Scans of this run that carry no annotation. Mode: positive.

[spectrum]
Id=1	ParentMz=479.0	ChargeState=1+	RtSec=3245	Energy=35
437.9 → 100,
438.9 → 18,
455.7 → 7,
455.1 → 4

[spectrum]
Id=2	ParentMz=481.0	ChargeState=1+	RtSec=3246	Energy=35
440.0 → 100,
438.0 → 39,
441.0 → 14,
439.0 → 12,
457.5 → 8

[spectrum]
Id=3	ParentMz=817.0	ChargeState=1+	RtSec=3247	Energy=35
440.0 → 100,
442.0 → 50,
438.0 → 43,
346.1 → 26,
441.0 → 25,
534.0 → 14,
242.2 → 13,
439.2 → 13,
244.1 → 11,
344.1 → 7

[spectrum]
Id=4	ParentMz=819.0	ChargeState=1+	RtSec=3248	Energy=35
440.0 → 100,
441.9 → 90,
441.1 → 27,
346.0 → 24,
438.0 → 22,
534.0 → 18,
444.0 → 17,
442.9 → 16,
535.9 → 16,
348.1 → 13

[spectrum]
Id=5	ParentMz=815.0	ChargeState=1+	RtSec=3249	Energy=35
440.0 → 100,
438.0 → 79,
442.1 → 17,
439.0 → 15,
346.1 → 14,
344.0 → 11,
534.1 → 11,
531.9 → 10,
441.1 → 9,
457.6 → 7

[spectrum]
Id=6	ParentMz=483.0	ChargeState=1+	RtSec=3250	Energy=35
440.0 → 100,
441.9 → 62,
441.0 → 20,
442.9 → 10,
457.5 → 8,
459.6 → 5

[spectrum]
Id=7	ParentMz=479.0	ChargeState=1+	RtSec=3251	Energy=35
438.0 → 100,
439.0 → 14,
455.6 → 6

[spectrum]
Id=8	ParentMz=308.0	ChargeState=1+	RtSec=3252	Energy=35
280.0 → 100,
244.1 → 89,
265.9 → 68,
202.0 → 34,
245.1 → 28,
266.8 → 12,
209.1 → 11,
281.0 → 11,
175.0 → 11,
208.1 → 7

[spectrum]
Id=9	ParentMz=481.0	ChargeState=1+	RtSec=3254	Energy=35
440.0 → 100,
438.0 → 30,
439.2 → 19,
441.0 → 17,
457.6 → 8,
456.8 → 4,
455.5 → 3

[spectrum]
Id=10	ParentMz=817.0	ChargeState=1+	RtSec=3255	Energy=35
440.0 → 100,
438.0 → 43,
441.9 → 42,
441.0 → 16,
534.0 → 15,
346.0 → 15,
439.2 → 15,
344.0 → 11,
242.1 → 10,
457.5 → 8

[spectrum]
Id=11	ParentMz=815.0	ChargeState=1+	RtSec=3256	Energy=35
440.0 → 100,
438.0 → 82,
439.1 → 30,
441.9 → 22,
345.9 → 19,
532.0 → 16,
534.0 → 14,
343.9 → 13,
441.0 → 11,
242.0 → 10

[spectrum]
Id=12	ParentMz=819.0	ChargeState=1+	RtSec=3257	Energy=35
440.0 → 100,
441.9 → 84,
441.0 → 22,
438.0 → 20,
444.0 → 17,
442.9 → 16,
346.1 → 16,
533.9 → 14,
536.0 → 13,
348.0 → 11

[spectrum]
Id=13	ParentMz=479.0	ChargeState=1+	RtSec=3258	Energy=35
438.0 → 100,
439.0 → 15,
455.6 → 9

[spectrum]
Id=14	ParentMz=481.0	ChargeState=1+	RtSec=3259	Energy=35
439.9 → 100,
438.0 → 26,
441.0 → 16,
439.0 → 13,
457.7 → 7,
457.0 → 4

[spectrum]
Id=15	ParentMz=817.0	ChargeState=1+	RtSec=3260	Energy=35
440.0 → 100,
438.0 → 45,
441.9 → 34,
346.0 → 15,
441.0 → 14,
534.0 → 13,
344.0 → 10,
439.0 → 9,
619.1 → 6,
457.5 → 6

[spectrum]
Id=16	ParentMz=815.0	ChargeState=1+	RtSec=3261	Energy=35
440.1 → 100,
438.0 → 99,
439.1 → 37,
346.1 → 27,
534.1 → 24,
442.1 → 24,
344.1 → 21,
441.3 → 16,
619.1 → 15,
532.0 → 13

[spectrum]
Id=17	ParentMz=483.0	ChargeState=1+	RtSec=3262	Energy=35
442.0 → 100,
440.0 → 81,
441.0 → 33,
442.9 → 17,
459.6 → 8,
457.6 → 6,
458.7 → 4

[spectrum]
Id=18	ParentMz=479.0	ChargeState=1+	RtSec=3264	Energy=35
437.9 → 100,
438.9 → 17,
455.6 → 9

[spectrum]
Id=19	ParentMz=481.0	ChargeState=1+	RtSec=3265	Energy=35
440.0 → 100,
438.0 → 27,
439.2 → 19,
441.0 → 16,
457.3 → 11

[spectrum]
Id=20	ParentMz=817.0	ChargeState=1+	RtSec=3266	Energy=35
440.0 → 100,
438.0 → 46,
442.0 → 43,
441.0 → 16,
345.9 → 15,
533.9 → 15,
242.2 → 9,
343.9 → 9,
457.6 → 9,
439.0 → 8

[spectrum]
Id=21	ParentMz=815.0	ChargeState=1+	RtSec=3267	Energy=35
440.0 → 100,
438.1 → 75,
442.0 → 22,
344.1 → 19,
346.0 → 19,
439.0 → 17,
534.1 → 13,
242.2 → 10,
532.0 → 9,
440.9 → 8

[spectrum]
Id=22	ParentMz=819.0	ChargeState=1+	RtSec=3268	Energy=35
440.0 → 100,
442.0 → 84,
441.2 → 28,
438.0 → 21,
346.0 → 16,
533.9 → 16,
348.1 → 14,
535.9 → 13,
443.0 → 13,
444.0 → 12

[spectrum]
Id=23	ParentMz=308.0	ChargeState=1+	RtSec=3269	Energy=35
244.0 → 100,
280.1 → 87,
265.9 → 66,
201.9 → 33,
245.0 → 28,
281.1 → 13,
266.8 → 12,
209.1 → 11,
175.0 → 11,
208.1 → 8

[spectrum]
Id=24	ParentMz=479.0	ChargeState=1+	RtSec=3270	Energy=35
438.1 → 100,
455.5 → 10,
438.9 → 6

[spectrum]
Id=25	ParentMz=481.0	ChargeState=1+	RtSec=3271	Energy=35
440.0 → 100,
441.0 → 19,
439.1 → 18,
437.9 → 11,
457.6 → 9

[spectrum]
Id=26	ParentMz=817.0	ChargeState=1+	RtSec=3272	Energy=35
440.0 → 100,
438.0 → 49,
442.0 → 29,
441.0 → 17,
533.9 → 17,
346.0 → 15,
439.2 → 14,
344.0 → 9,
457.5 → 7,
242.1 → 7

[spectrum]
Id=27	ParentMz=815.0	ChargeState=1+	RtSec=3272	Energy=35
438.0 → 100,
440.0 → 88,
439.1 → 22,
442.0 → 15,
531.9 → 14,
344.0 → 13,
346.0 → 12,
441.0 → 12,
534.0 → 11,
242.1 → 10

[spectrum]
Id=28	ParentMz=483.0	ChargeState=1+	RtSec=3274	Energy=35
440.0 → 100,
442.0 → 69,
441.0 → 22,
443.0 → 10,
457.5 → 9,
459.5 → 6

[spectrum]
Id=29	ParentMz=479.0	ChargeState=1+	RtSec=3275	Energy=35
437.9 → 100,
438.9 → 16,
455.6 → 8

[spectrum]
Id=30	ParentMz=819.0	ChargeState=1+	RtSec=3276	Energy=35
440.0 → 100,
441.9 → 81,
441.0 → 19,
345.9 → 19,
438.0 → 17,
442.9 → 13,
443.9 → 12,
348.0 → 12,
534.1 → 11,
536.0 → 11

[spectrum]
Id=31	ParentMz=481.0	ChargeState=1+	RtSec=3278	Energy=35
440.0 → 100,
441.0 → 17,
439.1 → 13,
457.5 → 9

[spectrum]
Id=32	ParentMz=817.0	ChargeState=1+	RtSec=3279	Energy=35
440.0 → 100,
438.1 → 46,
442.0 → 27,
346.1 → 15,
441.0 → 15,
534.0 → 13,
439.2 → 11,
344.0 → 11,
531.9 → 7,
242.1 → 6

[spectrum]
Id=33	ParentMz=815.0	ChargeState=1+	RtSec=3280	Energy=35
438.0 → 100,
440.0 → 82,
344.0 → 18,
531.9 → 14,
439.0 → 13,
346.0 → 13,
534.0 → 12,
441.9 → 12,
441.0 → 8,
242.1 → 7

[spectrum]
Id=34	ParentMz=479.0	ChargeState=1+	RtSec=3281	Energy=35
438.0 → 100,
439.0 → 17,
455.5 → 11

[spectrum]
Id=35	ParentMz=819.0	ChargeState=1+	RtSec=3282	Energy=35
440.0 → 100,
441.9 → 94,
441.0 → 24,
438.0 → 22,
346.0 → 21,
444.0 → 16,
534.0 → 15,
442.9 → 13,
439.3 → 12,
348.1 → 12

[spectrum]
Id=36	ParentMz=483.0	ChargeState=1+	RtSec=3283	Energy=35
440.3 → 100,
442.2 → 66,
441.3 → 33,
457.6 → 13,
459.5 → 6

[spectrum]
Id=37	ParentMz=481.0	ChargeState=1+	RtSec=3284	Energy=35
438.4 → 100,
440.1 → 81,
439.4 → 29,
457.3 → 14,
455.5 → 9

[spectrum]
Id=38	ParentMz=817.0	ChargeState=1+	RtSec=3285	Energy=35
440.0 → 100,
441.9 → 38,
438.0 → 37,
348.0 → 17,
534.0 → 13,
346.0 → 11,
439.0 → 10,
443.1 → 10,
441.0 → 8,
344.1 → 8

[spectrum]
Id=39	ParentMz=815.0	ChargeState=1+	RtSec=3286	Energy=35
437.9 → 100,
439.9 → 99,
343.9 → 19,
441.9 → 16,
438.9 → 16,
346.1 → 15,
531.9 → 14,
533.9 → 13,
441.0 → 11,
242.1 → 10

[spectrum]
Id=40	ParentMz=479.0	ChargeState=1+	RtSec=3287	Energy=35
438.0 → 100,
438.9 → 17,
455.5 → 9

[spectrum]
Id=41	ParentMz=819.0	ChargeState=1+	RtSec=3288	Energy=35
439.9 → 100,
441.9 → 73,
441.0 → 17,
345.9 → 16,
534.0 → 15,
438.0 → 14,
443.0 → 13,
348.1 → 13,
536.0 → 12,
444.0 → 12

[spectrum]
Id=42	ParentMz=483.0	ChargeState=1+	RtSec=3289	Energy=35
439.9 → 100,
441.9 → 63,
441.0 → 21,
443.0 → 10,
457.7 → 9,
459.6 → 4

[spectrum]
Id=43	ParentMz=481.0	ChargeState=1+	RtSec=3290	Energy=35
439.9 → 100,
441.0 → 20,
439.0 → 14,
457.4 → 9,
437.9 → 8

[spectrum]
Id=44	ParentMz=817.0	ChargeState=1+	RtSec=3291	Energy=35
440.0 → 100,
441.9 → 47,
438.0 → 34,
441.1 → 32,
439.0 → 22,
345.7 → 19,
534.0 → 15,
532.1 → 11,
347.9 → 10,
242.2 → 9

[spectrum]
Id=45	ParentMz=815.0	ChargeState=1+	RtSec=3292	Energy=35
438.0 → 100,
440.0 → 87,
439.2 → 23,
344.0 → 16,
531.9 → 15,
533.9 → 14,
442.0 → 14,
346.1 → 13,
441.0 → 11,
242.1 → 10

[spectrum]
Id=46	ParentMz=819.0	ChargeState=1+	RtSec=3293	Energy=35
440.0 → 100,
442.0 → 77,
441.2 → 29,
438.0 → 20,
346.0 → 16,
444.1 → 14,
535.9 → 13,
348.0 → 13,
533.9 → 12,
443.0 → 12

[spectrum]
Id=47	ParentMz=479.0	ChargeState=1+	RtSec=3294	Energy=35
438.0 → 100,
455.5 → 9

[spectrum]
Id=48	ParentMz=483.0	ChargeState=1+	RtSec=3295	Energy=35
440.0 → 100,
442.0 → 88,
441.0 → 29,
443.0 → 14,
457.5 → 10,
459.4 → 8,
458.6 → 4

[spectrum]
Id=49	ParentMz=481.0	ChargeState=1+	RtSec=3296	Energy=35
440.0 → 100,
438.0 → 20,
440.9 → 17,
439.1 → 16,
457.6 → 12

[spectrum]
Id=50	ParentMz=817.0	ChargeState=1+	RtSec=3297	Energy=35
440.0 → 100,
442.0 → 43,
437.9 → 42,
533.9 → 18,
441.0 → 17,
346.0 → 14,
439.1 → 13,
344.0 → 11,
348.0 → 8,
619.0 → 7

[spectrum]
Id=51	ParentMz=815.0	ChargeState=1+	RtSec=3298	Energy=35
437.9 → 100,
439.9 → 88,
343.9 → 18,
439.1 → 18,
531.9 → 14,
442.0 → 13,
534.0 → 13,
346.0 → 12,
441.0 → 10,
242.1 → 9

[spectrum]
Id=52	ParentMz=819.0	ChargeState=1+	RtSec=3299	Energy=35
439.9 → 100,
442.0 → 83,
437.9 → 19,
441.0 → 19,
346.0 → 17,
443.0 → 16,
533.9 → 13,
444.0 → 12,
536.0 → 12,
348.0 → 11

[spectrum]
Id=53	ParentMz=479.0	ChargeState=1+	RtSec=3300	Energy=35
438.0 → 100,
439.0 → 18,
455.6 → 8

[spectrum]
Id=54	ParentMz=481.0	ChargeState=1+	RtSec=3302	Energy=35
438.4 → 100,
440.1 → 83,
439.5 → 32,
457.5 → 10,
455.6 → 9,
456.8 → 4,
437.8 → 4

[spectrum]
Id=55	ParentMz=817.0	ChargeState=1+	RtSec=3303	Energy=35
440.1 → 100,
438.2 → 39,
442.0 → 21,
441.0 → 12,
346.1 → 11,
534.0 → 10,
439.3 → 9,
344.1 → 8,
531.9 → 5,
242.3 → 5

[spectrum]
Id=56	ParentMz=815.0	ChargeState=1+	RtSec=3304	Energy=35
440.0 → 100,
438.0 → 72,
346.0 → 22,
441.9 → 19,
344.0 → 18,
439.0 → 17,
441.2 → 11,
534.1 → 11,
242.1 → 7,
531.9 → 7

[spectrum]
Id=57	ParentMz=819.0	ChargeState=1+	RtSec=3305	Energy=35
440.0 → 100,
442.0 → 91,
441.0 → 20,
437.9 → 19,
346.0 → 17,
444.1 → 15,
443.0 → 15,
534.0 → 14,
536.0 → 12,
348.1 → 9

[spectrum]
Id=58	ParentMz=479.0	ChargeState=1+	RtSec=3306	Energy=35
437.9 → 100,
438.9 → 17,
455.5 → 10

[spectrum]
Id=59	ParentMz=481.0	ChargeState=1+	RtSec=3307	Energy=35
440.1 → 100,
438.1 → 57,
439.4 → 19,
441.0 → 8,
457.5 → 7,
455.6 → 5

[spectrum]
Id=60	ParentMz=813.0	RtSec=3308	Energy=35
438.0 → 100,
737.5 → 82,
736.8 → 71,
439.9 → 48,
802.5 → 46,
680.2 → 28,
681.0 → 23,
344.0 → 20,
532.0 → 17,
789.0 → 16

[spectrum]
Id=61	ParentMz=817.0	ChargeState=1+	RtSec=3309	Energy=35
440.0 → 100,
438.0 → 49,
442.0 → 29,
439.3 → 20,
440.9 → 16,
346.0 → 16,
533.9 → 15,
343.9 → 11,
531.9 → 8,
242.1 → 7

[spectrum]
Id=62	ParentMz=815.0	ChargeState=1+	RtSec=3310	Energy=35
438.0 → 100,
440.0 → 91,
439.2 → 23,
343.9 → 20,
346.0 → 19,
534.0 → 15,
441.9 → 15,
531.9 → 15,
242.1 → 12,
441.0 → 10

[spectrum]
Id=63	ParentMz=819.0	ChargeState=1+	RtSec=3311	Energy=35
440.0 → 100,
441.9 → 95,
438.0 → 19,
441.0 → 18,
348.0 → 16,
346.0 → 16,
534.0 → 16,
444.0 → 14,
443.0 → 13,
536.0 → 12

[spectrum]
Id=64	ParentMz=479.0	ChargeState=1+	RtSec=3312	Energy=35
437.9 → 100,
438.9 → 16,
455.5 → 8

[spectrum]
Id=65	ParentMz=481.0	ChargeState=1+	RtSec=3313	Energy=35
440.0 → 100,
441.0 → 21,
439.1 → 16,
457.4 → 8,
437.9 → 5

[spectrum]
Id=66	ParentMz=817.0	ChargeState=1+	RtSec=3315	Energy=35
440.0 → 100,
438.0 → 40,
442.0 → 37,
346.0 → 17,
441.0 → 16,
534.0 → 12,
439.0 → 8,
344.1 → 7,
619.0 → 7,
443.0 → 6

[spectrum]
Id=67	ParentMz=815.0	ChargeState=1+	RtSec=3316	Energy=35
438.1 → 100,
440.0 → 59,
439.3 → 21,
344.0 → 16,
532.0 → 13,
346.1 → 9,
441.0 → 9,
534.0 → 9,
242.2 → 7,
455.6 → 6

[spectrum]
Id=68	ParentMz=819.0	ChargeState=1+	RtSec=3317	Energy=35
439.9 → 100,
442.0 → 81,
441.0 → 20,
534.0 → 19,
437.9 → 18,
345.9 → 17,
443.9 → 17,
443.0 → 15,
348.0 → 14,
535.9 → 14

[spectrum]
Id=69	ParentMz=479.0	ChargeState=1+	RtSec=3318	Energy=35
438.0 → 100,
439.0 → 18,
455.6 → 10

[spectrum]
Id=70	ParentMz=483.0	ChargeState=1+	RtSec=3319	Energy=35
440.0 → 100,
441.9 → 85,
440.9 → 26,
442.9 → 14,
457.7 → 7,
459.7 → 6,
458.8 → 4

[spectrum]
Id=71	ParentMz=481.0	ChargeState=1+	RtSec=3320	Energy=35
440.0 → 100,
438.0 → 19,
439.2 → 17,
441.0 → 16,
457.7 → 8,
456.8 → 4

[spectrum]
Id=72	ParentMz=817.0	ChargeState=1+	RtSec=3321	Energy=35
440.0 → 100,
438.0 → 48,
441.9 → 37,
346.0 → 19,
534.0 → 16,
441.0 → 15,
439.1 → 12,
344.0 → 9,
242.1 → 7,
347.9 → 6

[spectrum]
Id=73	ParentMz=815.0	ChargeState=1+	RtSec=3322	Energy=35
437.9 → 100,
440.0 → 88,
439.2 → 27,
442.1 → 20,
532.0 → 15,
534.0 → 15,
345.9 → 14,
344.0 → 14,
441.1 → 11,
242.1 → 9

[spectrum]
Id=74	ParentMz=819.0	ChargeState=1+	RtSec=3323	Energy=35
440.0 → 100,
442.0 → 81,
441.2 → 33,
534.0 → 19,
444.0 → 18,
536.0 → 12,
437.9 → 12,
346.0 → 12,
348.0 → 12,
443.1 → 12

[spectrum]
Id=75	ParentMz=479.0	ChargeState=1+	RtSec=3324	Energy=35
437.9 → 100,
438.9 → 18,
455.6 → 9

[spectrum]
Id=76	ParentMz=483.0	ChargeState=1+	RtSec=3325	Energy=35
440.0 → 100,
441.9 → 70,
441.0 → 24,
442.9 → 12,
457.6 → 9,
459.5 → 7

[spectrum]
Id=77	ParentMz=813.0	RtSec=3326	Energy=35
737.3 → 100,
438.0 → 88,
802.6 → 44,
681.0 → 27,
680.2 → 25,
440.0 → 25,
736.6 → 23,
788.8 → 22,
738.0 → 19,
344.0 → 14

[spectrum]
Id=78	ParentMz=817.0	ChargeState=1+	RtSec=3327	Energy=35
440.0 → 100,
437.9 → 41,
442.0 → 39,
441.1 → 18,
346.0 → 17,
439.1 → 14,
534.0 → 12,
619.0 → 8,
242.1 → 7,
457.5 → 6

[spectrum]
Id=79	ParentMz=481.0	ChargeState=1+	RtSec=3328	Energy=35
440.0 → 100,
441.0 → 15,
438.9 → 12,
457.5 → 10,
438.0 → 8

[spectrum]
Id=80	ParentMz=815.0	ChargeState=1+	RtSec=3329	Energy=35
440.0 → 100,
438.0 → 88,
442.1 → 22,
439.2 → 21,
343.9 → 20,
346.0 → 16,
534.0 → 14,
531.8 → 12,
242.2 → 7,
441.0 → 6

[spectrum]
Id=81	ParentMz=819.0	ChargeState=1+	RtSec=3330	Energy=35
440.0 → 100,
442.0 → 83,
441.1 → 21,
438.0 → 19,
346.0 → 17,
534.0 → 14,
443.9 → 14,
442.9 → 13,
347.9 → 13,
536.0 → 11

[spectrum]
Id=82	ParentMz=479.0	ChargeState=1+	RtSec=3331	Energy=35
438.0 → 100,
439.0 → 17,
455.5 → 10

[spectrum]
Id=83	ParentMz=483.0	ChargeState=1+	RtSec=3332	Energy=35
440.0 → 100,
442.0 → 95,
441.0 → 31,
443.0 → 14,
457.6 → 9,
459.6 → 7,
458.8 → 5

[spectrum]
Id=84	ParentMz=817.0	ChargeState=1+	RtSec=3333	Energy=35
439.9 → 100,
438.0 → 43,
442.0 → 31,
346.0 → 13,
441.0 → 12,
534.0 → 10,
344.0 → 9,
457.5 → 7,
242.1 → 6,
619.1 → 5

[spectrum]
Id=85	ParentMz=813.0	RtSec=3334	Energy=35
438.0 → 100,
440.0 → 57,
737.1 → 45,
344.0 → 18,
439.1 → 18,
531.9 → 15,
680.6 → 14,
802.9 → 14,
788.8 → 11,
346.1 → 11

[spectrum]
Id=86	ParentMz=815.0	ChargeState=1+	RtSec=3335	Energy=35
438.0 → 100,
440.0 → 69,
344.0 → 17,
439.0 → 15,
532.0 → 13,
534.0 → 10,
346.0 → 10,
441.0 → 9,
242.2 → 7,
455.5 → 6

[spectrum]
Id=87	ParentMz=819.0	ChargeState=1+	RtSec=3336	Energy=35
440.0 → 100,
442.0 → 77,
441.0 → 18,
438.0 → 18,
346.1 → 14,
536.0 → 12,
443.0 → 11,
533.9 → 11,
348.1 → 10,
444.0 → 9

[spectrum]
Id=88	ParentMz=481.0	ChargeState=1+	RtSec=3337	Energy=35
438.2 → 100,
440.1 → 91,
439.4 → 30,
457.5 → 10,
455.6 → 7

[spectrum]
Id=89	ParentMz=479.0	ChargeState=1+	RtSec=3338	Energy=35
438.0 → 100,
438.9 → 17,
455.8 → 9

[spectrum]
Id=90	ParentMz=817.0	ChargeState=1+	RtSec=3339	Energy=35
440.0 → 100,
442.1 → 48,
438.0 → 43,
441.1 → 21,
346.0 → 19,
439.2 → 15,
533.9 → 13,
344.1 → 9,
531.9 → 7,
242.2 → 5

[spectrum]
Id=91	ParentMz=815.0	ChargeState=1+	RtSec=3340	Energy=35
440.0 → 100,
437.9 → 90,
442.1 → 19,
438.9 → 18,
346.0 → 15,
344.0 → 13,
441.0 → 11,
534.1 → 11,
532.0 → 8,
457.7 → 7

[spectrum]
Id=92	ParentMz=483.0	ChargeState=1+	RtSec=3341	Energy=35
442.0 → 100,
440.0 → 47,
441.0 → 33,
443.0 → 16,
459.6 → 7,
457.9 → 4,
458.9 → 3

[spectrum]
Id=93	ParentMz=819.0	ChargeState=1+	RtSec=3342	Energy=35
440.0 → 100,
442.0 → 93,
438.0 → 22,
441.0 → 20,
346.1 → 17,
533.9 → 17,
348.1 → 16,
443.0 → 13,
536.0 → 13,
439.3 → 12

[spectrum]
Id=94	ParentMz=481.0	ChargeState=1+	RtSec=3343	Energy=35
440.0 → 100,
441.0 → 20,
439.0 → 12,
457.5 → 9,
438.0 → 6

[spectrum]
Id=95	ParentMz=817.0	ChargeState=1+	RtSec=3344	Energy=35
439.9 → 100,
437.9 → 44,
442.0 → 33,
346.0 → 15,
441.0 → 14,
533.9 → 13,
348.1 → 7,
344.0 → 6,
531.9 → 5,
619.2 → 5

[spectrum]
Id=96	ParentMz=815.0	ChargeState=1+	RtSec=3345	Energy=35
440.0 → 100,
437.9 → 88,
442.1 → 19,
344.0 → 19,
531.9 → 17,
346.0 → 16,
439.0 → 13,
441.0 → 11,
534.0 → 11,
242.1 → 9

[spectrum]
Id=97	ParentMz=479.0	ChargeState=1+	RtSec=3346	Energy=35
438.0 → 100,
439.0 → 18,
455.5 → 9

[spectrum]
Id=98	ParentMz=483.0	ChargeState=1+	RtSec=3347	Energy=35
440.3 → 100,
442.1 → 65,
441.3 → 24,
457.6 → 13,
459.4 → 6,
456.8 → 3

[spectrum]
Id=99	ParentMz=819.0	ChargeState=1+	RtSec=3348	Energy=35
439.9 → 100,
442.0 → 90,
441.0 → 20,
442.9 → 18,
438.0 → 15,
346.1 → 14,
534.0 → 14,
444.0 → 14,
348.1 → 10,
535.9 → 10

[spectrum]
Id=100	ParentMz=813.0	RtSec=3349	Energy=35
438.0 → 100,
736.8 → 85,
737.4 → 74,
440.0 → 45,
802.3 → 39,
680.2 → 35,
680.9 → 34,
803.0 → 27,
789.0 → 24,
738.0 → 23

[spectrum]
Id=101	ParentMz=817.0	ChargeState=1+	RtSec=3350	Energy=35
440.0 → 100,
438.0 → 46,
442.0 → 35,
441.0 → 16,
439.1 → 15,
346.0 → 15,
533.9 → 14,
344.0 → 10,
242.1 → 8,
457.5 → 7

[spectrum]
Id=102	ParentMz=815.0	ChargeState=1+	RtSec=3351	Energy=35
440.0 → 100,
438.0 → 100,
439.2 → 22,
534.0 → 16,
346.0 → 16,
442.0 → 16,
344.0 → 16,
531.9 → 15,
441.1 → 13,
242.1 → 11

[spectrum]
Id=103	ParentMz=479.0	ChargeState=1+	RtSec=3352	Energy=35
438.0 → 100,
439.0 → 15,
455.5 → 9

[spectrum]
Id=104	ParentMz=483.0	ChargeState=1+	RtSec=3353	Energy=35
441.9 → 100,
440.0 → 42,
441.0 → 31,
443.0 → 16,
459.5 → 8,
458.6 → 5,
457.5 → 5

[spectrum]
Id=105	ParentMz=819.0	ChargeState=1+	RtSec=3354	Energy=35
440.0 → 100,
442.0 → 83,
441.0 → 22,
346.0 → 19,
438.0 → 19,
444.0 → 16,
443.0 → 13,
536.0 → 11,
533.9 → 11,
348.0 → 11

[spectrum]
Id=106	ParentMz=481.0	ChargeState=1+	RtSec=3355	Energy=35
439.9 → 100,
439.1 → 20,
441.0 → 17,
457.6 → 8,
437.9 → 7

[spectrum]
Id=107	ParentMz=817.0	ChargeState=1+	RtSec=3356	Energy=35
440.0 → 100,
438.0 → 37,
441.9 → 36,
440.9 → 19,
346.0 → 14,
534.0 → 13,
343.9 → 9,
439.0 → 8,
532.0 → 7,
457.5 → 7

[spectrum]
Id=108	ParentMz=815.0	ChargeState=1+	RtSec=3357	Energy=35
438.1 → 100,
440.0 → 68,
439.1 → 16,
344.1 → 15,
531.9 → 13,
346.1 → 10,
441.0 → 10,
534.0 → 9,
242.2 → 7,
455.5 → 6

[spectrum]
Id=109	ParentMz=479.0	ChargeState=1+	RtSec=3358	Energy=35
438.0 → 100,
439.0 → 16,
455.4 → 10

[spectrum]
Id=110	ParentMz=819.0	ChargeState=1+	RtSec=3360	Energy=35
441.9 → 100,
440.0 → 95,
441.0 → 23,
438.1 → 21,
345.9 → 16,
534.0 → 16,
443.1 → 14,
444.0 → 14,
348.1 → 14,
536.1 → 12

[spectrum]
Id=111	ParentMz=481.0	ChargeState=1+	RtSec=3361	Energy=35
440.0 → 100,
438.0 → 18,
439.2 → 18,
441.1 → 16,
457.6 → 9,
456.7 → 3

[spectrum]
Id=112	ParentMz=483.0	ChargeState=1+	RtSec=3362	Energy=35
440.0 → 100,
441.9 → 67,
441.0 → 22,
442.9 → 12,
457.7 → 8,
459.6 → 5

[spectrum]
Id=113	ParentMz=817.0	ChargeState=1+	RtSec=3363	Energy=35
440.0 → 100,
442.0 → 53,
438.0 → 36,
533.9 → 18,
441.0 → 17,
346.0 → 14,
343.9 → 13,
439.0 → 11,
348.1 → 9,
242.2 → 8

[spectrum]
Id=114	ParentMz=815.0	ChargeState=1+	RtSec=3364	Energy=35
440.0 → 100,
438.0 → 87,
442.0 → 20,
344.0 → 17,
346.0 → 16,
534.1 → 15,
439.0 → 15,
441.1 → 14,
242.2 → 12,
532.0 → 10

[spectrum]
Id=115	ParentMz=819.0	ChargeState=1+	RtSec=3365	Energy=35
439.9 → 100,
442.0 → 77,
441.0 → 23,
438.0 → 20,
346.0 → 20,
443.1 → 17,
533.9 → 16,
348.1 → 15,
444.1 → 14,
535.9 → 12

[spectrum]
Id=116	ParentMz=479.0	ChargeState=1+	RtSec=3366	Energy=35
438.0 → 100,
439.0 → 16,
455.5 → 8

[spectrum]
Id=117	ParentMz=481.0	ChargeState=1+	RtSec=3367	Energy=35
440.0 → 100,
441.0 → 18,
439.2 → 18,
438.0 → 13,
457.5 → 10

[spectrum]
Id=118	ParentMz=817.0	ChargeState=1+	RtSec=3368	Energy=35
440.0 → 100,
438.0 → 45,
442.0 → 25,
533.9 → 16,
441.0 → 16,
346.0 → 14,
344.0 → 10,
439.0 → 9,
242.2 → 7,
532.0 → 7

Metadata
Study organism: Lotus japonicus
MS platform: LTQ-FT (Thermo Fisher Scientific)
Sample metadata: organism: Lotus japonicus; tissue: leaf; ecotype: B-129
Project: Metabolic profiling of flavonoids in Lotus japonicus
